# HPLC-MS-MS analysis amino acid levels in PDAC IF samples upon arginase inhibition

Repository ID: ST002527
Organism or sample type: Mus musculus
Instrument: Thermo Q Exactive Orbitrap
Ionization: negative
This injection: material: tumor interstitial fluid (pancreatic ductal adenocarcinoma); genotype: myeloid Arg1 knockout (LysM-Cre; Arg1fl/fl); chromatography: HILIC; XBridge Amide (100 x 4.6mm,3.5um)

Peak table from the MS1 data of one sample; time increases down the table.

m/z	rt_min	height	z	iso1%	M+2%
183.1027	4.37	8.0e4	-	-	-
287.2228	4.37	7.6e4	-	-	-
255.1601	4.37	7.5e4	-	-	-
476.2780	4.37	7.3e4	-	-	-
478.2943	4.37	7.1e4	-	-	-
223.0013	4.37	7.0e4	-	-	-
387.1669	4.37	6.8e4	-	-	-
177.0922	4.37	6.8e4	-	-	-
340.9159	4.37	6.7e4	-	-	-
163.0402	4.37	6.4e4	-	-	-
159.0664	4.37	6.3e4	-	-	-
263.0691	4.37	6.0e4	-	-	-
391.2132	4.37	5.7e4	-	-	-
209.0948	4.37	5.7e4	-	-	-
228.1604	4.37	5.4e4	-	-	-
367.2136	4.37	5.2e4	-	-	-
225.1498	4.37	5.1e4	-	-	-
157.0506	4.37	5.0e4	-	-	-
461.3274	4.37	4.7e4	-	-	-
179.0715	4.37	4.6e4	-	-	-
393.2290	4.37	4.1e4	-	-	-
195.1026	4.37	3.7e4	-	-	-
229.1443	4.37	3.5e4	-	-	-
180.0150	4.37	3.4e4	-	-	-
227.1292	4.37	3.1e4	-	-	-
297.1345	4.40	4.8e5	1	16	-
214.9883	4.40	4.3e5	-	-	-
357.1558	4.40	3.5e5	1	17	-
143.1078	4.40	2.7e5	-	-	-
216.9855	4.40	1.6e5	-	-	-
369.2290	4.40	1.1e5	-	-	-
498.2899	4.40	6.8e4	-	-	-
120.0166	4.40	4.6e4	-	-	-
117.0556	4.40	3.6e4	-	-	-
337.9139	4.40	3.0e4	-	-	-
333.1113	4.42	4.4e5	1	16	25
410.2013	4.42	6.4e4	-	-	-
342.9129	4.42	6.2e4	-	-	-
459.0386	4.42	5.8e4	-	-	-
163.0613	4.42	5.4e4	-	-	-
461.0357	4.42	5.0e4	-	-	-
179.0383	4.45	4.5e5	-	-	-
201.0256	4.45	4.0e5	1	13	13
173.0045	4.45	1.5e5	-	-	-
338.9077	4.45	1.1e5	-	-	-
156.9975	4.45	8.1e4	-	-	-
234.9759	4.45	7.7e4	-	-	-
298.9319	4.45	5.3e4	-	-	-
175.0014	4.45	5.3e4	-	-	-
300.9292	4.45	3.8e4	-	-	-
236.9711	4.45	3.2e4	-	-	-
166.9839	4.45	3.1e4	-	-	-
336.9106	4.47	3.8e5	-	-	-
208.9347	4.47	2.0e5	-	-	-
172.9580	4.47	1.5e5	-	-	-
127.0013	4.47	1.4e5	-	-	-
141.0115	4.47	8.9e4	-	-	-
141.0228	4.47	8.6e4	-	-	-
210.9316	4.47	7.7e4	-	-	-
250.9817	4.47	5.4e4	-	-	-
194.9557	4.47	5.2e4	-	-	-
196.9943	4.47	5.0e4	-	-	-
138.9876	4.47	3.5e4	-	-	-
232.9246	4.47	2.1e4	-	-	-
179.0116	4.50	7.6e5	-	-	-
92.9280	4.50	2.5e5	-	-	-
94.9251	4.50	1.7e5	-	-	-
192.9586	4.50	1.6e5	-	-	-
235.9738	4.50	4.5e4	-	-	-
142.0411	4.50	3.3e4	-	-	-
91.0506	4.50	2.7e4	-	-	-
129.0496	4.50	2.3e4	-	-	-
148.9067	4.52	1.5e5	-	-	-
142.9752	4.52	9.7e4	-	-	-
220.9959	4.52	5.9e4	-	-	-
126.9003	4.52	4.4e4	-	-	-
154.0576	4.52	4.3e4	-	-	-
335.9171	4.52	4.2e4	-	-	-
220.8526	4.52	3.8e4	-	-	-
374.9929	4.52	3.6e4	-	-	-
336.9713	4.52	2.9e4	-	-	-
293.0043	4.52	2.9e4	-	-	-
217.0115	4.52	2.8e4	-	-	-
396.9836	4.52	2.8e4	-	-	-
168.9143	4.52	2.7e4	-	-	-
311.9745	4.52	2.2e4	-	-	-
99.0451	4.52	2.1e4	-	-	-
122.0724	4.52	2.1e4	-	-	-
120.0699	4.54	1.7e5	-	-	-
231.9921	4.54	1.5e5	-	-	-
314.9803	4.54	1.3e5	-	-	-
299.0064	4.54	1.1e5	-	-	-
287.0020	4.54	7.7e4	-	-	-
237.9945	4.54	6.6e4	-	-	-
141.0556	4.54	2.5e4	-	-	-
152.0435	4.54	2.0e4	-	-	-
114.0561	4.57	5.7e5	-	-	-
146.9084	4.57	3.2e5	-	-	-
306.9239	4.57	1.8e5	-	-	-
309.0747	4.57	3.6e4	-	-	-
148.0439	4.57	3.3e4	-	-	-
286.9118	4.57	3.2e4	-	-	-
412.9574	4.57	2.7e4	-	-	-
392.9559	4.57	2.3e4	-	-	-
352.9453	4.57	2.3e4	-	-	-
394.9525	4.57	2.3e4	-	-	-
272.0175	4.59	2.6e4	-	-	-
213.0405	4.59	2.5e4	-	-	-
159.9923	4.59	2.4e4	-	-	-
89.0472	4.62	4.1e4	-	-	-
171.0274	4.62	4.1e4	-	-	-
131.0600	4.62	4.0e4	-	-	-
153.0557	4.62	2.7e4	-	-	-
126.0310	4.62	2.2e4	-	-	-
187.0143	4.64	4.6e4	-	-	-
141.0246	4.64	3.6e4	-	-	-
241.0121	4.64	3.0e4	-	-	-
126.9091	4.64	3.0e4	-	-	-
320.9972	4.64	2.9e4	-	-	-
169.0176	4.64	2.5e4	-	-	-
140.0355	4.64	2.1e4	-	-	-
269.0247	4.64	2.1e4	-	-	-
89.0343	4.64	2.1e4	-	-	-
372.9795	4.64	1.9e4	-	-	-
410.9655	4.64	1.9e4	-	-	-
178.8806	4.67	2.6e5	-	-	-
155.8743	4.67	2.4e5	-	-	-
223.0200	4.67	1.3e5	-	-	-
121.9441	4.67	1.2e5	-	-	-
157.8721	4.67	1.1e5	-	-	-
180.8790	4.67	1.1e5	-	-	-
408.9682	4.67	6.9e4	-	-	-
190.9487	4.67	5.6e4	-	-	-
283.0406	4.67	4.7e4	-	-	-
214.0333	4.67	4.3e4	-	-	-
140.9719	4.67	3.5e4	-	-	-
245.0668	4.67	3.4e4	-	-	-
127.9966	4.67	2.2e4	-	-	-
129.0608	4.69	5.4e4	-	-	-
202.9880	4.69	5.3e4	-	-	-
267.0277	4.69	5.1e4	-	-	-
129.0599	4.69	4.5e4	-	-	-
89.0025	4.69	3.6e4	-	-	-
159.8694	4.69	2.8e4	-	-	-
202.0510	4.72	1.8e5	1	13	-
247.8098	4.72	1.4e5	-	-	-
211.0588	4.72	1.4e5	-	-	-
249.8079	4.72	7.9e4	-	-	-
406.9714	4.72	6.5e4	-	-	-
122.0248	4.72	5.7e4	-	-	-
156.9841	4.72	5.0e4	-	-	-
89.0375	4.72	2.8e4	-	-	-
287.0447	4.72	2.5e4	-	-	-
230.0073	4.72	2.4e4	-	-	-
167.9318	4.72	2.1e4	-	-	-
129.0957	4.72	2.0e4	-	-	-
130.0591	4.74	5.2e5	-	-	-
119.9470	4.74	3.6e5	-	-	-
281.0434	4.74	1.4e5	-	-	-
227.0328	4.74	9.7e4	-	-	-
188.9516	4.74	7.6e4	-	-	-
129.0508	4.74	6.3e4	-	-	-
209.0819	4.74	4.1e4	-	-	-
171.0776	4.74	2.9e4	-	-	-
185.0457	4.74	2.6e4	-	-	-
414.2138	4.74	1.9e4	-	-	-
60.0155	4.76	2.4e4	-	-	-
102.0560	4.79	5.1e4	-	-	-
135.0759	4.79	2.9e4	-	-	-
211.8827	4.81	2.9e4	-	-	-
129.0623	4.81	2.4e4	-	-	-
192.8949	4.81	1.9e4	-	-	-
318.7375	4.84	1.2e5	-	-	-
82.9545	4.84	1.1e5	-	-	-
235.9535	4.84	4.2e4	-	-	-
119.0394	4.84	2.7e4	-	-	-
208.9085	4.84	2.3e4	-	-	-
89.0152	4.84	2.1e4	-	-	-
259.8131	4.86	1.5e5	-	-	-
242.0072	4.86	1.0e5	-	-	-
190.8979	4.86	3.0e4	-	-	-
200.1294	4.86	2.7e4	-	-	-
150.0562	4.86	2.5e4	-	-	-
400.3073	4.86	1.9e4	-	-	-
160.8421	4.86	1.9e4	-	-	-
316.7393	4.89	2.8e5	-	-	-
226.8013	4.89	2.0e5	-	-	-
261.8127	4.89	1.5e5	-	-	-
215.8377	4.89	6.2e4	-	-	-
60.0189	4.89	4.9e4	-	-	-
225.1609	4.89	4.7e4	-	-	-
217.8359	4.89	2.5e4	-	-	-
182.0460	4.91	3.6e5	1	10	-
219.9775	4.91	3.8e4	-	-	-
201.9817	4.91	3.4e4	-	-	-
238.9868	4.91	2.2e4	-	-	-
300.9216	4.94	7.2e5	1	6	-
224.8035	4.94	3.1e5	-	-	-
308.0624	4.94	8.6e4	-	-	-
130.9922	4.94	7.0e4	-	-	-
228.7986	4.94	3.6e4	-	-	-
249.0074	4.94	3.1e4	-	-	-
294.0466	4.94	2.6e4	-	-	-
84.9515	4.96	3.9e4	-	-	-
138.0562	4.96	3.9e4	-	-	-
198.1136	4.96	2.8e4	-	-	-
243.1794	4.96	2.1e4	-	-	-
141.0125	4.98	6.3e4	-	-	-
129.0519	4.98	4.8e4	-	-	-
162.8392	4.98	1.9e4	-	-	-
129.0953	4.98	1.9e4	-	-	-
487.3060	5.01	7.8e4	-	-	-
160.1061	5.01	1.9e4	-	-	-
256.9706	5.03	3.6e4	-	-	-
113.0551	5.03	2.1e4	-	-	-
169.8775	5.06	7.3e4	-	-	-
130.9442	5.06	4.4e4	-	-	-
268.7788	5.06	3.3e4	-	-	-
132.8679	5.09	4.6e5	-	-	-
134.8653	5.09	2.9e5	-	-	-
261.1376	5.09	9.5e4	-	-	-
171.8318	5.09	5.4e4	-	-	-
304.0756	5.09	4.7e4	-	-	-
288.1566	5.09	4.4e4	-	-	-
158.8710	5.09	3.6e4	-	-	-
263.1344	5.09	3.2e4	-	-	-
270.7781	5.09	2.8e4	-	-	-
488.3092	5.09	2.3e4	-	-	-
225.7959	5.09	2.2e4	-	-	-
136.8632	5.11	1.3e5	-	-	-
169.8341	5.11	1.1e5	-	-	-
167.8368	5.11	9.1e4	-	-	-
116.9345	5.11	5.8e4	-	-	-
187.0015	5.11	2.0e4	-	-	-
255.2189	5.11	1.9e4	-	-	-
138.8602	5.11	1.9e4	-	-	-
400.3073	5.11	1.9e4	-	-	-
125.9002	5.13	1.7e5	-	-	-
197.8080	5.13	1.6e5	-	-	-
195.8109	5.13	1.1e5	-	-	-
182.9302	5.13	2.2e4	-	-	-
164.0355	5.13	2.1e4	-	-	-
210.9907	5.16	3.8e4	-	-	-
116.0255	5.16	3.4e4	-	-	-
134.8886	5.16	2.9e4	-	-	-
156.9976	5.18	6.3e4	-	-	-
141.0621	5.18	3.4e4	-	-	-
242.1842	5.18	3.4e4	-	-	-
112.9993	5.18	2.4e4	-	-	-
243.1965	5.21	7.9e4	-	-	-
208.9756	5.21	4.6e4	-	-	-
236.0168	5.21	3.6e4	-	-	-
160.8684	5.21	3.5e4	-	-	-
139.0513	5.21	2.9e4	-	-	-
384.9996	5.21	2.4e4	-	-	-
112.0153	5.21	2.1e4	-	-	-
114.9362	5.23	1.1e5	-	-	-
105.9604	5.23	3.8e4	-	-	-
61.9904	5.23	3.7e4	-	-	-
208.9777	5.23	3.6e4	-	-	-
265.1811	5.23	2.2e4	-	-	-
434.2664	5.23	2.0e4	-	-	-
94.0298	5.26	3.2e4	-	-	-
96.0092	5.26	3.2e4	-	-	-
156.9851	5.26	3.1e4	-	-	-
111.9613	5.26	3.0e4	-	-	-
194.9060	5.26	2.3e4	-	-	-
239.1652	5.28	5.0e5	1	15	-
110.9758	5.28	8.7e4	-	-	-
156.0053	5.28	2.5e4	-	-	-
237.0019	5.28	2.4e4	-	-	-
254.9948	5.28	2.1e4	-	-	-
158.9119	5.31	3.0e5	-	-	-
248.9733	5.31	1.3e5	-	-	-
62.0394	5.31	2.0e4	-	-	-
209.9491	5.33	4.3e5	1	11	13
199.8050	5.33	5.9e4	-	-	-
221.8007	5.33	3.0e4	-	-	-
147.9631	5.33	2.0e4	-	-	-
69.0095	5.35	5.3e5	-	-	-
243.8992	5.35	2.5e5	-	-	-
143.9915	5.35	2.1e5	-	-	-
225.9268	5.35	9.9e4	-	-	-
161.9136	5.35	8.7e4	-	-	-
245.8947	5.35	8.7e4	-	-	-
63.9925	5.35	6.6e4	-	-	-
364.8432	5.35	3.9e4	-	-	-
223.7982	5.35	3.9e4	-	-	-
216.8805	5.35	3.9e4	-	-	-
148.9702	5.35	3.1e4	-	-	-
337.8238	5.35	2.6e4	-	-	-
348.8692	5.35	2.4e4	-	-	-
150.8897	5.35	2.3e4	-	-	-
120.0567	5.35	1.9e4	-	-	-
135.8949	5.38	7.5e5	1	5	29
162.9400	5.38	7.5e5	-	-	-
132.9003	5.38	3.2e5	-	-	-
85.0047	5.38	1.8e5	-	-	-
155.8658	5.38	7.7e4	-	-	-
263.0158	5.38	6.2e4	-	-	-
164.9380	5.38	5.5e4	-	-	-
138.8901	5.38	5.4e4	-	-	-
235.9923	5.38	5.0e4	-	-	-
106.0410	5.38	4.8e4	-	-	-
263.8916	5.38	3.8e4	-	-	-
97.0406	5.38	3.1e4	-	-	-
62.9853	5.38	2.7e4	-	-	-
124.9840	5.38	2.7e4	-	-	-
156.9447	5.38	2.4e4	-	-	-
311.9749	5.38	2.3e4	-	-	-
158.9391	5.40	3.9e5	-	-	-
159.9654	5.40	1.6e5	-	-	-
137.9180	5.40	1.2e5	-	-	-
160.9354	5.40	6.5e4	-	-	-
127.0514	5.40	2.3e4	-	-	-
135.9210	5.43	3.4e5	-	-	-
160.9115	5.43	2.8e5	-	-	-
153.8687	5.43	1.2e5	-	-	-
159.9393	5.43	5.7e4	-	-	-
325.1845	5.43	4.8e4	-	-	-
109.0043	5.43	4.6e4	-	-	-
171.8744	5.43	3.1e4	-	-	-
206.1633	5.43	2.4e4	-	-	-
116.9286	5.45	4.8e5	-	-	-
347.0259	5.45	3.8e5	-	-	-
132.9465	5.45	3.7e5	-	-	-
219.0146	5.45	3.1e5	-	-	-
98.0246	5.45	2.6e5	-	-	-
108.9019	5.45	2.5e5	-	-	-
118.9696	5.45	1.8e5	-	-	-
110.8990	5.45	1.8e5	-	-	-
383.0026	5.45	8.7e4	-	-	-
311.1688	5.45	5.9e4	-	-	-
117.9287	5.45	5.8e4	-	-	-
254.9680	5.45	5.8e4	-	-	-
208.9962	5.45	5.8e4	-	-	-
398.0319	5.45	4.7e4	-	-	-
208.9942	5.45	4.3e4	-	-	-
86.0252	5.45	2.3e4	-	-	-
99.0199	5.45	2.2e4	-	-	-
111.0088	5.48	4.4e5	1	5	-
216.0149	5.48	1.3e5	-	-	-
241.0306	5.48	8.4e4	-	-	-
301.0516	5.48	7.4e4	-	-	-
141.0125	5.48	7.1e4	-	-	-
156.9978	5.48	6.4e4	-	-	-
447.1348	5.48	6.1e4	-	-	-
174.0126	5.48	3.8e4	-	-	-
311.2957	5.48	3.7e4	-	-	-
146.0249	5.48	3.6e4	-	-	-
135.9452	5.48	3.4e4	-	-	-
132.9545	5.48	3.3e4	-	-	-
365.2466	5.48	3.2e4	-	-	-
237.1496	5.50	2.8e5	1	14	-
387.1670	5.50	1.0e5	-	-	-
241.0122	5.50	6.9e4	-	-	-
191.0562	5.50	6.9e4	-	-	-
288.0362	5.50	5.7e4	-	-	-
293.1758	5.50	4.6e4	-	-	-
357.1559	5.53	8.3e5	1	19	-
163.0766	5.53	7.2e5	-	-	-
253.1446	5.53	4.1e5	1	15	-
414.2138	5.53	4.0e5	-	-	-
333.1112	5.53	2.7e5	1	19	-
141.0921	5.53	2.7e5	-	-	-
177.0406	5.53	2.3e5	-	-	-
115.0038	5.53	2.3e5	-	-	-
497.1673	5.53	2.0e5	-	-	-
241.0722	5.53	1.9e5	-	-	-
483.1770	5.53	1.8e5	-	-	-
285.2072	5.53	1.4e5	-	-	-
181.0508	5.53	1.2e5	-	-	-
267.0905	5.53	1.1e5	-	-	-
254.0154	5.53	1.1e5	-	-	-
192.9457	5.53	1.1e5	-	-	-
308.0625	5.53	1.0e5	-	-	-
335.1170	5.53	9.3e4	-	-	-
315.2543	5.53	9.2e4	-	-	-
173.0721	5.53	9.0e4	-	-	-
361.1508	5.53	8.7e4	-	-	-
255.0879	5.53	8.6e4	-	-	-
121.1023	5.53	8.3e4	-	-	-
202.9883	5.53	7.7e4	-	-	-
496.2739	5.53	7.5e4	-	-	-
227.1654	5.53	7.4e4	-	-	-
379.2497	5.53	7.0e4	-	-	-
123.0452	5.53	6.3e4	-	-	-
177.0921	5.53	5.7e4	-	-	-
126.0561	5.53	3.9e4	-	-	-
241.1445	5.53	3.6e4	-	-	-
123.0565	5.53	3.0e4	-	-	-
281.0434	5.55	5.6e5	1	11	36
190.9488	5.55	5.4e5	-	-	-
481.2810	5.55	5.1e5	-	-	-
333.2074	5.55	4.5e5	1	22	-
227.0328	5.55	4.3e5	-	-	-
226.1449	5.55	4.2e5	-	-	-
211.1340	5.55	4.2e5	-	-	-
209.0820	5.55	3.8e5	-	-	-
211.0588	5.55	3.2e5	-	-	-
